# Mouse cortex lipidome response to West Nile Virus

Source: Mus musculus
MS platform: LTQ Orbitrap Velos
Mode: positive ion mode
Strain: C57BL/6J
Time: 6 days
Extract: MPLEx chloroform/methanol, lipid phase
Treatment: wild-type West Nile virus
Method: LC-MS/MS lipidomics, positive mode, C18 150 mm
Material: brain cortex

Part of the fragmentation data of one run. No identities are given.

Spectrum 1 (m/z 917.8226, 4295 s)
BEGIN PEAKS
423.9744 = 59
469.3351 = 45
489.4828 = 48
613.7499 = 33
660.4030 = 64
661.2672 = 33
789.3188 = 39
857.5511 = 36
871.2426 = 47
879.8872 = 38
881.5477 = 55
882.7725 = 32
899.9360 = 100
915.1858 = 34
END PEAKS

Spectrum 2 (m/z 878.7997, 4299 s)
BEGIN PEAKS
552.6732 = 18
553.6397 = 11
575.5408 = 18
576.5941 = 51
577.5605 = 72
578.5647 = 77
579.5688 = 100
580.6149 = 71
581.6558 = 70
603.6829 = 16
604.6049 = 66
605.5969 = 81
843.8628 = 10
861.8014 = 41
END PEAKS

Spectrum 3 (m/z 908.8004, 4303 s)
BEGIN PEAKS
597.5449 = 16
599.6334 = 16
601.6481 = 29
602.6462 = 16
603.6758 = 11
623.5505 = 100
624.6968 = 72
625.6195 = 99
626.6649 = 85
627.5845 = 50
628.6342 = 45
629.6043 = 8
651.6986 = 39
652.6046 = 38
END PEAKS

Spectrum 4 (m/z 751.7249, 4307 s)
BEGIN PEAKS
284.2478 = 17
364.2331 = 84
389.3530 = 24
392.2419 = 52
611.4894 = 51
627.8140 = 24
654.7025 = 41
664.7345 = 28
716.4623 = 20
728.0288 = 22
733.8240 = 28
734.6560 = 100
735.6516 = 17
744.1493 = 17
END PEAKS

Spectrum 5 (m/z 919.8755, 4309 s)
BEGIN PEAKS
423.4062 = 4
551.5146 = 6
615.5922 = 5
635.5831 = 9
649.5698 = 8
650.5477 = 2
667.5125 = 2
736.4026 = 2
821.7723 = 2
859.7274 = 2
901.1378 = 2
901.9227 = 4
903.0950 = 3
919.8834 = 100
END PEAKS

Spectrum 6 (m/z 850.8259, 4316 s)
BEGIN PEAKS
535.6816 = 13
551.6295 = 60
561.5191 = 14
577.5930 = 100
579.6357 = 32
670.6577 = 17
688.4779 = 17
715.8470 = 29
755.8667 = 32
788.6953 = 18
790.6790 = 23
824.1166 = 22
832.7544 = 64
833.9000 = 42
END PEAKS

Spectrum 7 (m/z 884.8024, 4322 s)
BEGIN PEAKS
144.1758 = 1
264.1212 = 1
279.7134 = 1
459.3741 = 1
507.4966 = 1
577.5111 = 1
580.5346 = 1
599.4995 = 1
600.5073 = 1
606.5507 = 1
620.6332 = 1
628.5355 = 1
861.8493 = 1
884.8094 = 100
END PEAKS

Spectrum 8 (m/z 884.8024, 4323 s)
BEGIN PEAKS
599.5670 = 78
600.5623 = 76
601.5488 = 36
602.5665 = 37
627.5880 = 48
628.5930 = 100
END PEAKS

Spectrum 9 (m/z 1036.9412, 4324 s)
BEGIN PEAKS
423.4262 = 45
451.4272 = 100
479.5146 = 62
595.5839 = 51
623.6439 = 68
651.6049 = 65
735.7028 = 45
791.8441 = 37
805.7467 = 42
819.8040 = 41
833.8469 = 62
847.8693 = 73
861.7919 = 49
875.9128 = 58
END PEAKS

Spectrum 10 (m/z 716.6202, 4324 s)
BEGIN PEAKS
95.0853 = 3
97.1010 = 4
109.1010 = 3
111.1166 = 3
135.1166 = 2
163.1479 = 2
247.2413 = 11
264.2683 = 4
265.2520 = 17
282.2785 = 57
284.2943 = 5
451.5058 = 5
452.4811 = 100
698.7175 = 3
END PEAKS

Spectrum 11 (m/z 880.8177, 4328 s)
BEGIN PEAKS
551.6748 = 5
552.6018 = 14
553.5911 = 14
577.6113 = 23
578.6672 = 81
579.6100 = 100
580.5957 = 82
581.5859 = 86
582.8278 = 2
605.6054 = 15
606.6460 = 58
607.5897 = 74
863.2847 = 5
863.8973 = 26
END PEAKS

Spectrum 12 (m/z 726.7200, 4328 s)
BEGIN PEAKS
264.2659 = 77
283.2629 = 84
284.2652 = 79
297.2729 = 44
311.2936 = 65
312.2964 = 100
313.3010 = 46
340.3235 = 49
424.4197 = 54
425.4278 = 58
452.4486 = 81
453.4557 = 94
480.4811 = 42
481.4845 = 61
END PEAKS

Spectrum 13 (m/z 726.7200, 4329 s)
BEGIN PEAKS
283.2261 = 41
284.2387 = 40
285.2826 = 23
311.2738 = 49
312.2935 = 74
313.3392 = 24
339.3595 = 24
340.3665 = 32
452.5009 = 100
453.4658 = 76
467.4862 = 27
480.5290 = 60
708.8306 = 25
709.5388 = 24
END PEAKS

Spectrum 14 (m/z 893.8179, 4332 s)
BEGIN PEAKS
451.4139 = 14
453.4351 = 9
465.7652 = 12
466.5532 = 13
479.4758 = 12
480.5751 = 8
481.4694 = 14
537.6615 = 8
551.5648 = 8
607.5643 = 11
705.6743 = 10
849.9764 = 8
876.3289 = 13
877.7234 = 100
END PEAKS

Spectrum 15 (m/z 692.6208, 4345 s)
BEGIN PEAKS
99.0454 = 67
105.9705 = 62
109.1009 = 100
114.9420 = 52
136.9869 = 62
164.8320 = 63
180.0956 = 71
187.9331 = 58
197.1908 = 63
336.1037 = 72
465.1442 = 67
543.8979 = 70
570.9115 = 55
644.1147 = 67
END PEAKS

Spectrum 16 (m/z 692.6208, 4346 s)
BEGIN PEAKS
189.0617 = 14
309.3723 = 13
465.4469 = 21
593.7962 = 25
602.5976 = 19
605.4430 = 19
618.7293 = 18
620.6455 = 14
622.2220 = 14
633.9587 = 13
651.5457 = 18
661.3986 = 14
675.5901 = 100
676.4709 = 13
END PEAKS

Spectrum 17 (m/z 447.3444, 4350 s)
BEGIN PEAKS
141.1004 = 61
141.9849 = 1
149.0366 = 5
167.1142 = 2
289.1183 = 100
307.1637 = 25
388.1069 = 1
429.4691 = 2
431.2885 = 2
440.1716 = 1
END PEAKS

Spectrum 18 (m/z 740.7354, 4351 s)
BEGIN PEAKS
297.2313 = 40
298.2583 = 63
325.2446 = 33
326.2878 = 49
354.2800 = 50
424.4098 = 52
425.4627 = 38
452.4826 = 77
453.4468 = 66
479.5037 = 30
480.5210 = 99
481.4893 = 100
509.5152 = 32
599.6031 = 51
END PEAKS

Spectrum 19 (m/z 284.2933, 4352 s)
BEGIN PEAKS
112.1533 = 1
128.0264 = 1
129.1156 = 2
156.1743 = 1
179.1532 = 1
199.2243 = 2
213.2541 = 2
227.2646 = 2
248.2290 = 22
249.3037 = 7
265.2264 = 1
266.2616 = 40
267.2551 = 11
284.2905 = 100
END PEAKS

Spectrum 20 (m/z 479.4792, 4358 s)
BEGIN PEAKS
123.1503 = 4
125.1004 = 3
167.0797 = 3
191.1285 = 4
387.4218 = 3
388.6583 = 3
391.4052 = 3
405.3905 = 27
425.4659 = 100
433.3658 = 3
443.4473 = 4
461.4128 = 19
462.3936 = 11
479.4753 = 65
END PEAKS

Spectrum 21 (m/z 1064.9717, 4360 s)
BEGIN PEAKS
432.4789 = 19
438.5076 = 11
557.7274 = 20
782.7704 = 12
882.0242 = 9
965.3894 = 21
978.6212 = 11
1004.1941 = 9
1005.3213 = 12
1018.2061 = 21
1019.2037 = 17
1020.1208 = 32
1029.2042 = 17
1047.1287 = 100
END PEAKS

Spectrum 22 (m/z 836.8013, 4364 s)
BEGIN PEAKS
118.1071 = 3
125.0000 = 4
184.0726 = 100
185.0766 = 11
194.0249 = 3
204.0204 = 3
204.7915 = 3
238.0624 = 4
279.2367 = 3
298.7261 = 3
411.3021 = 3
542.0085 = 3
623.1897 = 4
747.6459 = 3
END PEAKS

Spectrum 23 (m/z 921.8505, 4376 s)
BEGIN PEAKS
494.5600 = 33
535.8948 = 45
549.7511 = 35
550.5430 = 28
577.6229 = 38
594.0204 = 31
620.7493 = 24
639.5588 = 26
665.5826 = 38
698.8085 = 25
847.7163 = 26
903.1332 = 42
904.1177 = 100
904.9547 = 78
END PEAKS

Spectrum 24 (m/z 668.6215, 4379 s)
BEGIN PEAKS
283.2388 = 53
311.3777 = 64
324.2086 = 44
498.2805 = 29
535.4584 = 32
569.5654 = 27
570.3783 = 28
609.4420 = 85
616.1804 = 38
623.5641 = 28
633.0552 = 27
650.5503 = 100
651.6209 = 65
652.3890 = 57
END PEAKS

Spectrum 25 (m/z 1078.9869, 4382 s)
BEGIN PEAKS
268.0006 = 12
348.1891 = 15
479.6971 = 27
523.6904 = 12
550.5605 = 13
721.8837 = 15
808.8113 = 30
947.7183 = 15
982.1571 = 12
1023.0076 = 9
1047.2336 = 16
1048.3851 = 21
1060.6295 = 24
1061.2668 = 100
END PEAKS

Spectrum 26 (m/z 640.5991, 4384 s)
BEGIN PEAKS
193.1839 = 33
237.8498 = 40
245.7667 = 41
283.2608 = 100
284.2806 = 48
378.9402 = 37
397.9708 = 36
485.8734 = 31
524.2302 = 43
527.6876 = 33
556.1771 = 33
END PEAKS

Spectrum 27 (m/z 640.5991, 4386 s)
BEGIN PEAKS
251.1385 = 33
344.2909 = 41
398.1794 = 30
461.3922 = 23
532.1712 = 25
578.2535 = 25
613.7948 = 30
622.7708 = 100
626.8552 = 68
END PEAKS

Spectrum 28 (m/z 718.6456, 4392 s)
BEGIN PEAKS
227.1967 = 30
369.4495 = 34
476.0177 = 16
557.7789 = 16
588.6999 = 21
589.6799 = 26
593.3323 = 41
598.3994 = 32
603.5967 = 16
608.8570 = 16
644.5565 = 21
682.6791 = 100
700.9056 = 91
701.7174 = 33
END PEAKS

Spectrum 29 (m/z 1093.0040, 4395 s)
BEGIN PEAKS
320.8331 = 11
493.4040 = 13
596.0214 = 11
906.6638 = 20
926.1166 = 12
979.3707 = 11
1019.2554 = 10
1035.2208 = 31
1036.9489 = 18
1040.8947 = 10
1060.2494 = 13
1074.1704 = 21
1075.2128 = 100
1076.0813 = 35
END PEAKS

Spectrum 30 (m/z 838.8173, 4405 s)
BEGIN PEAKS
144.1536 = 5
176.1137 = 5
184.0728 = 100
199.1256 = 5
318.6551 = 6
375.8105 = 5
406.7607 = 5
410.7467 = 6
557.0085 = 5
END PEAKS

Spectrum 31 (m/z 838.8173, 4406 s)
BEGIN PEAKS
184.0408 = 49
218.1682 = 51
403.1432 = 30
537.6825 = 31
565.4808 = 27
586.5515 = 29
613.4404 = 50
653.7430 = 71
778.7572 = 48
791.6621 = 60
817.2885 = 26
820.9923 = 79
821.8203 = 100
822.9658 = 34
END PEAKS

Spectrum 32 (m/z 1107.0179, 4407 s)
BEGIN PEAKS
696.5771 = 43
819.9662 = 31
848.0123 = 49
868.9916 = 45
924.0652 = 48
977.0607 = 29
1047.9950 = 40
1049.3479 = 28
1060.3141 = 27
1063.2671 = 45
1064.8474 = 45
1087.3213 = 39
1088.0668 = 31
1089.1772 = 100
END PEAKS

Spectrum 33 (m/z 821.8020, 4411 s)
BEGIN PEAKS
439.2273 = 4
453.3461 = 4
475.4420 = 4
619.5500 = 8
645.4716 = 4
680.6733 = 5
723.8763 = 5
761.3992 = 6
783.8472 = 4
789.0811 = 6
793.9724 = 5
794.9424 = 4
803.9137 = 15
821.8102 = 100
END PEAKS

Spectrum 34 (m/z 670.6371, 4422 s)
BEGIN PEAKS
158.9923 = 11
257.1680 = 9
323.1067 = 8
356.3383 = 10
371.4571 = 8
482.4969 = 11
483.5842 = 11
540.3519 = 17
589.5129 = 17
596.6127 = 11
610.5583 = 41
652.6039 = 62
653.4877 = 100
655.1586 = 26
END PEAKS

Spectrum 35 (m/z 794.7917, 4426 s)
BEGIN PEAKS
353.3662 = 50
354.3811 = 44
381.4639 = 38
382.4195 = 48
409.5007 = 43
410.4005 = 39
423.5081 = 34
424.4724 = 46
438.4980 = 31
451.5478 = 67
466.4837 = 37
479.4846 = 60
480.5155 = 100
508.5750 = 47
END PEAKS

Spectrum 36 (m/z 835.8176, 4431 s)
BEGIN PEAKS
184.0349 = 100
421.1549 = 23
425.3340 = 22
467.2798 = 72
468.2457 = 33
533.8245 = 31
551.5777 = 31
705.3788 = 37
707.7166 = 26
748.4828 = 27
765.7659 = 22
776.6569 = 70
794.3864 = 23
818.0507 = 43
END PEAKS

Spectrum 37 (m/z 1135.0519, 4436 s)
BEGIN PEAKS
589.6249 = 15
778.4766 = 15
1061.6936 = 18
1073.3384 = 17
1075.9857 = 16
1079.0332 = 45
1083.7656 = 15
1086.8606 = 17
1092.9969 = 13
1094.1011 = 12
1100.8937 = 29
1117.2566 = 100
1118.8340 = 12
1121.5819 = 14
END PEAKS

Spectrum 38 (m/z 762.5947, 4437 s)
BEGIN PEAKS
183.9333 = 100
185.0420 = 7
186.0256 = 2
378.2921 = 4
385.2462 = 1
507.1357 = 3
524.4255 = 2
577.5802 = 5
621.6569 = 2
663.4558 = 4
717.7653 = 1
727.6497 = 3
744.7863 = 6
745.8142 = 12
END PEAKS

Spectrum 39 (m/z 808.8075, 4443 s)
BEGIN PEAKS
339.4065 = 24
367.3780 = 45
368.4405 = 40
395.4785 = 64
396.4061 = 40
423.3998 = 63
424.4131 = 100
451.5300 = 65
452.4731 = 72
479.5081 = 59
480.5849 = 89
494.5706 = 20
507.5885 = 34
508.5565 = 38
END PEAKS

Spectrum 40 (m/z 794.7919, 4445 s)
BEGIN PEAKS
93.9904 = 5
113.8431 = 5
184.0729 = 18
193.1054 = 5
210.9787 = 6
212.1553 = 5
252.2668 = 14
264.2676 = 100
265.2706 = 8
346.0386 = 5
356.8279 = 6
694.6552 = 6
END PEAKS

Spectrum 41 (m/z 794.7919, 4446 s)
BEGIN PEAKS
264.1817 = 56
337.3022 = 6
496.5580 = 4
510.3641 = 7
613.7378 = 12
614.7189 = 100
615.8719 = 4
616.7634 = 9
631.7668 = 6
632.8073 = 28
653.6493 = 24
758.7399 = 10
762.5349 = 4
776.8293 = 23
END PEAKS

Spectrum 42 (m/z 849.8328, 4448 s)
BEGIN PEAKS
520.7812 = 54
582.5364 = 77
589.5341 = 76
670.7666 = 92
688.5537 = 74
707.8010 = 63
738.6786 = 73
762.4352 = 60
773.7347 = 66
775.7358 = 53
789.2335 = 60
808.5730 = 57
824.1161 = 63
831.9813 = 100
END PEAKS

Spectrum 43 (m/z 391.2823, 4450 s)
BEGIN PEAKS
71.0693 = 9
113.0781 = 34
148.9544 = 91
166.9915 = 21
260.9638 = 24
279.0980 = 100
279.7331 = 2
373.3287 = 2
END PEAKS

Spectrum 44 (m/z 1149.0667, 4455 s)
BEGIN PEAKS
367.3374 = 25
524.3211 = 27
749.8625 = 26
764.3411 = 37
792.1644 = 41
819.7692 = 38
851.9751 = 31
967.3782 = 72
1025.4543 = 46
1075.3184 = 38
1097.3912 = 22
1106.8416 = 43
1111.1282 = 33
1131.4272 = 100
END PEAKS

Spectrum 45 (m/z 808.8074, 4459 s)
BEGIN PEAKS
184.0479 = 31
465.3064 = 6
563.6985 = 7
602.8401 = 8
619.4004 = 7
628.8452 = 8
629.8314 = 6
646.7494 = 17
654.7426 = 6
716.6503 = 5
748.8162 = 10
749.6124 = 25
790.9563 = 9
808.8170 = 100
END PEAKS

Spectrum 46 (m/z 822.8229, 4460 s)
BEGIN PEAKS
354.3844 = 30
381.4308 = 31
410.3810 = 27
423.5128 = 37
424.4140 = 25
451.5224 = 31
452.5399 = 53
465.4819 = 21
480.5202 = 100
493.5264 = 27
494.4778 = 23
507.5716 = 16
508.6006 = 67
805.6454 = 26
END PEAKS

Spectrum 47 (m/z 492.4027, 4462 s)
BEGIN PEAKS
123.0963 = 1
300.3644 = 1
325.2953 = 2
362.4192 = 1
390.4041 = 2
430.5153 = 1
434.3811 = 2
447.3619 = 100
448.3804 = 2
456.5021 = 3
474.3853 = 14
475.2668 = 4
481.1323 = 2
483.9158 = 3
END PEAKS

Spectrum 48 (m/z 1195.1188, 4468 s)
BEGIN PEAKS
619.4351 = 21
850.0745 = 23
876.6545 = 25
922.0177 = 23
985.9508 = 24
1089.2397 = 29
1121.1550 = 22
1146.5179 = 25
1150.3870 = 24
1164.2059 = 21
1168.3502 = 48
1176.2892 = 31
1177.1882 = 60
1178.1229 = 100
END PEAKS

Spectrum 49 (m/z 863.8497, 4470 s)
BEGIN PEAKS
453.4496 = 26
495.2627 = 23
505.3733 = 22
527.5089 = 21
583.5824 = 22
678.4895 = 21
707.3730 = 26
752.0341 = 38
820.5547 = 35
828.1141 = 22
845.9320 = 100
846.8225 = 50
855.3911 = 21
860.0585 = 47
END PEAKS

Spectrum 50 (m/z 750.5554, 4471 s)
BEGIN PEAKS
361.2961 = 37
364.2703 = 64
365.3285 = 63
366.2391 = 34
386.3273 = 17
387.3377 = 23
390.3363 = 100
609.6699 = 100
652.5505 = 11
705.7301 = 14
707.6405 = 13
732.6083 = 95
733.5737 = 21
734.1892 = 16
END PEAKS

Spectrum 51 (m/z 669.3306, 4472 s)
BEGIN PEAKS
181.1887 = 10
251.1134 = 7
283.2369 = 15
284.1506 = 7
295.1968 = 96
311.2850 = 21
312.2593 = 8
340.0298 = 28
595.4425 = 7
609.5571 = 7
625.7211 = 7
650.6318 = 38
651.6431 = 35
652.3906 = 100
END PEAKS

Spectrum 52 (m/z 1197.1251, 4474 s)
BEGIN PEAKS
435.3333 = 38
787.4515 = 38
843.6410 = 22
887.8767 = 56
1022.1106 = 60
1135.4304 = 26
1136.4773 = 43
1137.1406 = 31
1141.5188 = 68
1150.3007 = 75
1162.1464 = 53
1166.6506 = 86
1179.2543 = 100
1188.4949 = 28
END PEAKS

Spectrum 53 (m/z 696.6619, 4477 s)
BEGIN PEAKS
221.1069 = 7
285.1472 = 6
311.3041 = 28
413.2806 = 7
446.1881 = 7
465.5193 = 6
491.0301 = 6
515.8560 = 7
591.2285 = 6
636.5178 = 14
640.4165 = 8
648.4100 = 21
678.5581 = 56
679.4647 = 100
END PEAKS

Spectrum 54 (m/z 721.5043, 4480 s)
BEGIN PEAKS
184.1177 = 21
411.3929 = 13
443.2261 = 11
479.3736 = 9
523.5128 = 18
580.6760 = 28
606.6594 = 28
609.6687 = 10
661.5841 = 34
676.6019 = 13
685.7419 = 11
703.7209 = 100
704.6733 = 67
712.6289 = 10
END PEAKS

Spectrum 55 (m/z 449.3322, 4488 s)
BEGIN PEAKS
141.1288 = 27
142.1074 = 20
143.1458 = 26
290.2359 = 51
291.1778 = 33
309.2938 = 25
386.3031 = 12
387.4112 = 16
389.3532 = 15
391.2707 = 12
421.8295 = 10
431.4023 = 100
432.4170 = 21
433.2127 = 11
END PEAKS

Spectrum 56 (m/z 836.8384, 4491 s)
BEGIN PEAKS
158.9431 = 4
159.8407 = 4
184.0726 = 100
185.0765 = 10
301.8788 = 4
304.0762 = 6
384.3948 = 4
412.7426 = 4
426.3596 = 4
672.7866 = 5
712.3358 = 5
726.4073 = 4
746.7142 = 5
830.4924 = 5
END PEAKS

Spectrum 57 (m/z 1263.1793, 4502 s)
BEGIN PEAKS
449.5390 = 10
532.7856 = 8
601.9233 = 12
1001.0165 = 10
1023.0559 = 11
1064.4043 = 8
1091.1776 = 8
1120.0718 = 9
1132.9310 = 11
1165.4447 = 7
1218.7999 = 17
1245.4015 = 14
1246.4202 = 45
1247.2491 = 100
END PEAKS

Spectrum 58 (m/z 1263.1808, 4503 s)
BEGIN PEAKS
611.7643 = 12
749.6306 = 12
1107.2080 = 18
1188.2390 = 22
1202.3822 = 13
1204.5642 = 23
1206.2532 = 15
1213.4502 = 11
1219.3131 = 23
1232.9534 = 12
1244.3414 = 9
1245.5316 = 53
1246.3108 = 100
1247.8439 = 13
END PEAKS

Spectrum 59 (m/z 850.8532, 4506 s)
BEGIN PEAKS
354.3472 = 23
367.4169 = 21
381.3761 = 42
382.4459 = 21
465.4878 = 23
480.5471 = 42
493.4529 = 26
507.5309 = 51
508.5642 = 100
522.5869 = 38
536.3668 = 61
564.7827 = 26
578.7442 = 30
833.7766 = 82
END PEAKS

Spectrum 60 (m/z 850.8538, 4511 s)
BEGIN PEAKS
107.9384 = 73
117.0500 = 70
224.1871 = 79
258.1904 = 89
269.0742 = 100
351.7702 = 83
465.9311 = 83
564.8354 = 88
651.5126 = 91
END PEAKS
